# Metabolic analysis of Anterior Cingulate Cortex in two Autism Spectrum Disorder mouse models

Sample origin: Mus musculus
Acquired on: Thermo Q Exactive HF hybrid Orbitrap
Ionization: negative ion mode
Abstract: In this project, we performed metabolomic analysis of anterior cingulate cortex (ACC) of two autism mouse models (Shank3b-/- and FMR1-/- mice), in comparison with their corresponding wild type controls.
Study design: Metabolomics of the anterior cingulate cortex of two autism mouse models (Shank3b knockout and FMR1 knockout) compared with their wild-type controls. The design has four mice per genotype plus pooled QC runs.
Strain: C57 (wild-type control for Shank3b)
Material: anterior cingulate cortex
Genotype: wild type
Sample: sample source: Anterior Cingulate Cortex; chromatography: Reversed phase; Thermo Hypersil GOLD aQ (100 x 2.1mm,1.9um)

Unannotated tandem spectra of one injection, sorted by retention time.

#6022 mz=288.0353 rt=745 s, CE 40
288.0352;100.0
229.8880;10.2
205.0902;8.6
142.9263;16.1
103.0820;9.3

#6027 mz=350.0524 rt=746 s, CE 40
218.0315;100.0
116.8717;61.8
94.2172;56.2

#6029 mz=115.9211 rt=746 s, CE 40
115.9210;100.0
100.9263;1.1
99.9469;0.5
99.9261;39.6

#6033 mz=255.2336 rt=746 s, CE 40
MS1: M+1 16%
255.2337;100.0
63.8081;1.0

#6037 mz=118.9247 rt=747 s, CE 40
118.9247;100.0
101.9309;0.8
101.9243;3.4
99.9260;1.8

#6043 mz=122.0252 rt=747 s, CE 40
122.0252;86.2
100.0583;18.2
94.0300;100.0
66.0351;34.5

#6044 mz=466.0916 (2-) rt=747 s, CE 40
821.4678;70.6
355.1608;75.8
292.7243;63.0
244.0836;62.6
202.4146;60.2
197.1341;60.5
178.0276;89.8
165.3969;68.4
145.9677;54.2
139.7814;59.5
121.0296;100.0

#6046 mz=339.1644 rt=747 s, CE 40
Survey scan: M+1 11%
339.1641;100.0
224.8062;4.0
183.0125;48.8
125.8803;3.6

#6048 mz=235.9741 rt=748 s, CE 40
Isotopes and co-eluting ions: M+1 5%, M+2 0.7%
235.9745;4.6
208.9510;2.6
191.9846;8.4
60.0174;1.7
59.0140;100.0

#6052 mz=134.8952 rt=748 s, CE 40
134.8951;100.0
117.9197;0.6
99.9261;6.0

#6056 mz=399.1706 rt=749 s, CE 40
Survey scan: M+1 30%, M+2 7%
399.1703;12.6
381.1628;3.8
302.2964;3.9
243.2952;3.5
172.9587;8.4
154.9478;100.0
101.1342;3.9
101.0914;3.2
88.0548;3.5

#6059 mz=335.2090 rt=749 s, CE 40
335.2100;100.0
332.8861;23.6
303.1826;54.3
302.2731;21.2
292.2873;21.9
142.9250;21.0
134.9941;16.5
129.0725;17.7
118.0377;15.9

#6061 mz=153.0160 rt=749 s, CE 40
153.0167;24.0
133.0097;100.0
83.8569;4.9

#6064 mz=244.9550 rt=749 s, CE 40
244.9554;48.8
222.9254;1.5
143.9254;7.2
142.9253;100.0

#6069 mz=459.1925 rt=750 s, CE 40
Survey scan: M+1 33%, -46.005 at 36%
399.7556;66.7
381.9903;71.2
328.9549;68.9
204.8262;71.9
202.8354;67.3
154.9479;100.0
101.1367;71.1
82.1040;65.1

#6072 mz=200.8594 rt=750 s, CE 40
200.8598;68.1
100.9261;3.5
99.9464;1.3
99.9262;100.0
59.0140;2.8

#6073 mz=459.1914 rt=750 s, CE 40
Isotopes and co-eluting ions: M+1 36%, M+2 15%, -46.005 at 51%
271.2912;89.6
154.9482;92.3
110.9114;97.6
99.9265;100.0

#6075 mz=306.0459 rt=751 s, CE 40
306.0453;31.8
288.0360;100.0
262.0383;12.9
244.0281;13.1
175.0211;73.0
174.0245;97.8
131.0137;29.4
130.0172;10.4
119.0273;7.4
102.0640;7.2

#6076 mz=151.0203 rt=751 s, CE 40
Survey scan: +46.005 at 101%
136.0173;20.2
132.0135;16.3
131.0143;100.0
129.8960;6.1
118.9000;10.0
101.1297;6.2
60.9442;5.3
53.9812;5.0

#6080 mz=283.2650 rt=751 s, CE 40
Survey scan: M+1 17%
283.2651;100.0
86.8710;0.5

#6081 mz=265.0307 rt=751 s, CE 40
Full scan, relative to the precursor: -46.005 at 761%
265.0316;24.1
247.0211;6.3
245.0233;4.8
221.0239;23.8
142.9257;10.1
134.0090;6.0
133.0094;100.0
131.0141;24.7

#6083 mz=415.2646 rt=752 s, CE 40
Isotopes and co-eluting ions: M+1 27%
397.2260;36.3
282.2015;38.5
129.9000;36.7
120.0127;100.0

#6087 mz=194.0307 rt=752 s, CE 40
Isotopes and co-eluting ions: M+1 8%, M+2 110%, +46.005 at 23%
130.0177;100.0
84.3971;68.3
70.3277;62.0
65.9355;72.8
59.0139;77.2

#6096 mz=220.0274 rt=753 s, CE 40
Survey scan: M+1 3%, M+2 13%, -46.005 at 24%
220.0272;100.0
215.8135;1.3
202.8500;2.2
202.0173;2.8
200.2461;1.7
200.2254;1.3
175.9493;1.4
143.9254;4.1
127.9972;1.6
117.9287;4.0
110.0997;1.5
94.9679;1.4
89.0079;1.7
89.0026;8.5
88.0061;5.4
87.0072;1.8

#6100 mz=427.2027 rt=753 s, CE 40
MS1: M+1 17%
427.2033;100.0
383.9215;40.7
334.3264;39.6
304.1571;36.2
182.1579;40.1
128.8654;33.6
100.1302;33.7

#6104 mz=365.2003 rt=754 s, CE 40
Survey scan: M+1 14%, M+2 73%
214.1011;87.5
135.4610;78.9
120.9777;100.0
87.6842;83.0
85.1498;75.3
80.9575;79.3
78.8555;70.2
64.6732;77.9

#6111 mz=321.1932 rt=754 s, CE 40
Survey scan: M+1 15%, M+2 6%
321.1927;100.0
305.1618;6.0
303.2220;2.0
303.1824;40.0
302.2884;2.2
287.1528;7.0
267.7315;1.7
183.2221;1.6
152.9682;4.3
150.9892;9.2
149.0102;1.9
142.9250;2.2
136.9736;3.4
134.9940;4.0
115.1558;1.5
94.9809;8.2
93.0011;2.0
76.9703;39.4
74.9910;4.0
51.9420;1.3

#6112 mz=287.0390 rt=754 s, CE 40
287.0383;100.0
142.9255;33.7
101.1360;15.5

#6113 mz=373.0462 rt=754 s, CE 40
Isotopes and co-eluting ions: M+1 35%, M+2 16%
373.0478;30.6
357.0147;100.0
208.9763;41.2
191.9547;23.4
183.0341;25.0
116.9301;22.1

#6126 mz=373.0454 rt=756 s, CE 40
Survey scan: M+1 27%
373.0497;60.6
357.0150;92.9
225.0075;100.0
188.9920;49.3
171.1947;39.4
152.0549;37.6
147.8192;41.3
85.1009;44.3
59.0141;48.0

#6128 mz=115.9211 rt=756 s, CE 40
115.9210;100.0
100.9263;1.4
99.9261;40.8

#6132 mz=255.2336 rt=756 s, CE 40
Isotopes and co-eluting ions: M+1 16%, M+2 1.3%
255.2336;100.0
116.9295;0.6

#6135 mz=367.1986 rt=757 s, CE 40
302.2929;74.1
292.2983;43.5
142.9244;39.8
96.9605;100.0
75.1073;35.5
59.9355;39.8

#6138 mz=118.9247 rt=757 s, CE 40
118.9246;100.0
102.9302;0.7
101.9308;0.6
101.9242;3.7
99.9259;2.2

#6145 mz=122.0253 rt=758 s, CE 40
122.0250;77.9
94.0300;100.0
66.0350;34.2

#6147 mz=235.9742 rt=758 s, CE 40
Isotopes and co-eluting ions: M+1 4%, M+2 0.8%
235.9737;4.9
208.9512;2.9
191.9846;8.7
60.0174;2.0
59.0140;100.0

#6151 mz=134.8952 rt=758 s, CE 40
134.8951;100.0
99.9262;6.1

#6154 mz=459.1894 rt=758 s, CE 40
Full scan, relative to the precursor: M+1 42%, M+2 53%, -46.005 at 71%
422.8386;100.0
390.6929;95.1
280.8725;86.0
154.9474;98.3
149.1193;79.2
64.9382;69.4

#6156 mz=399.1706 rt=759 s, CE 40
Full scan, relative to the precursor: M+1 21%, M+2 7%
399.1696;9.3
381.1631;4.6
373.8271;2.6
302.2818;3.8
279.1728;2.3
261.7991;2.6
172.9582;8.5
158.9609;2.1
154.9479;100.0
91.9002;2.4
88.0837;2.5
73.0719;2.5

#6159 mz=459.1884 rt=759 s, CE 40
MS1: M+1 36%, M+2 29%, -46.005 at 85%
302.2915;85.7
274.7068;93.2
164.4374;85.9
96.9203;100.0
89.6589;89.8

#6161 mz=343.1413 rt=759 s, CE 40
343.1435;82.5
318.3365;19.1
302.2749;21.0
220.0231;20.4
213.9062;16.7
174.9530;19.7
142.9254;100.0
141.9291;55.7

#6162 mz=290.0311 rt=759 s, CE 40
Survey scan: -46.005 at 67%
290.0308;100.0
269.2838;27.7
145.0289;29.0
131.0143;28.4
124.9767;24.0
109.0414;21.1

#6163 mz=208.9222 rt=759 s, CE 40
208.9240;21.0
178.9114;100.0
177.9050;10.1
91.0447;10.2
59.0139;17.5

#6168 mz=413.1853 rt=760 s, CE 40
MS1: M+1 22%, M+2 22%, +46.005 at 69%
350.9470;13.5
274.0121;12.8
168.9633;100.0
168.9498;15.7
154.9477;24.4
95.9664;14.2
84.9926;15.2
83.0704;13.3

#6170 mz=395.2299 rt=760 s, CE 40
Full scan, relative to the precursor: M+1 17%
322.4005;22.9
302.3008;55.0
75.0791;19.3
66.8951;22.8
65.0703;20.9
59.0141;100.0

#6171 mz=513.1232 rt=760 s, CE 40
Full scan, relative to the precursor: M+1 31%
302.3058;25.9
302.2740;14.3
277.1208;12.8
183.0513;13.4
116.9291;22.8
115.9210;100.0
63.0960;13.0
50.9726;13.9

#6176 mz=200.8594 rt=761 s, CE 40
200.8597;69.7
100.9263;4.3
99.9261;100.0
59.0140;3.1

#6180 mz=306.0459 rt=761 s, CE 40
306.0450;17.8
288.0357;100.0
262.0406;9.3
244.0289;8.1
175.0211;83.5
174.0247;84.4
131.0143;28.3
130.0180;16.2
103.9577;6.6
53.0292;6.1

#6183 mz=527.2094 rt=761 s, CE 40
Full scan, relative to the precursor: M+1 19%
527.2078;100.0
417.4693;32.0
386.7154;38.7
343.8581;40.8
80.9656;29.9

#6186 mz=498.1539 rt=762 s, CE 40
456.1426;66.9
325.2091;47.1
302.2736;100.0
149.1291;47.1
129.9032;47.0

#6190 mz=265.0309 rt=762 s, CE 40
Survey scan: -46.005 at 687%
265.0310;28.1
247.0213;10.3
221.0239;21.6
142.9249;5.6
133.0097;100.0
131.0141;22.2
97.9199;4.6

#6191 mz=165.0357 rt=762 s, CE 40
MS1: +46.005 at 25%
149.0101;45.6
146.0286;28.5
145.0301;100.0
118.9242;33.9

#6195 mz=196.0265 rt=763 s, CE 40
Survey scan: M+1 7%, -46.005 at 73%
176.0203;72.9
133.0094;80.0
132.0133;100.0
69.0485;25.4
65.0018;33.9

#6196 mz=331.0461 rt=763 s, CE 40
331.0455;34.7
313.0345;33.2
238.7575;21.4
142.9250;100.0
59.0140;24.1

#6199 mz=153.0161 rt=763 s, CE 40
153.0166;16.8
133.0096;100.0
117.6927;4.6
114.5695;4.8
89.8504;3.9
68.2204;4.7

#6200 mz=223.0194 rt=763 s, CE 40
223.0195;100.0
179.0135;16.1
177.0173;11.6
129.1638;11.8
89.0022;15.1

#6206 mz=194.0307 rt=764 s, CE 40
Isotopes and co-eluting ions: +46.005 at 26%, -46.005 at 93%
176.8960;100.0
176.0201;82.6
160.9325;66.9
131.0152;74.0
130.0179;97.8
59.0138;62.4

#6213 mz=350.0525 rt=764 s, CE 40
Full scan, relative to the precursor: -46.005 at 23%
302.3057;92.6
250.1016;65.9
218.0306;100.0
210.1084;65.5
167.0192;65.0

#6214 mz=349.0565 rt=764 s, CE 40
302.3011;78.6
218.0317;100.0
183.0229;54.6
126.8443;44.6
75.9117;46.6
72.0531;49.5

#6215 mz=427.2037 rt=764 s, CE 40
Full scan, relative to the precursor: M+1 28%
427.2041;100.0
302.3066;29.0
237.1011;28.1
75.0856;26.0
69.0647;25.0
62.9281;24.6

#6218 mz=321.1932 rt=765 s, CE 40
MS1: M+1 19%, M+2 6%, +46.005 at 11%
321.1929;100.0
305.1624;8.4
304.1830;1.7
303.1821;44.1
302.2957;1.9
287.1514;7.6
175.0220;1.7
152.9688;4.4
150.9892;7.5
142.9245;1.6
141.9288;1.5
136.9738;2.6
134.9943;3.8
94.9808;9.0
93.0017;1.9
80.9651;1.3
76.9703;44.6
74.9909;3.5

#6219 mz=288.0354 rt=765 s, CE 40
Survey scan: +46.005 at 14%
288.0352;100.0
266.5955;9.4
157.7247;9.2
145.8312;8.5
142.9254;17.7
65.5317;7.3
59.8457;8.5

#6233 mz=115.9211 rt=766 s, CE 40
115.9210;100.0
100.9263;1.2
99.9261;40.1
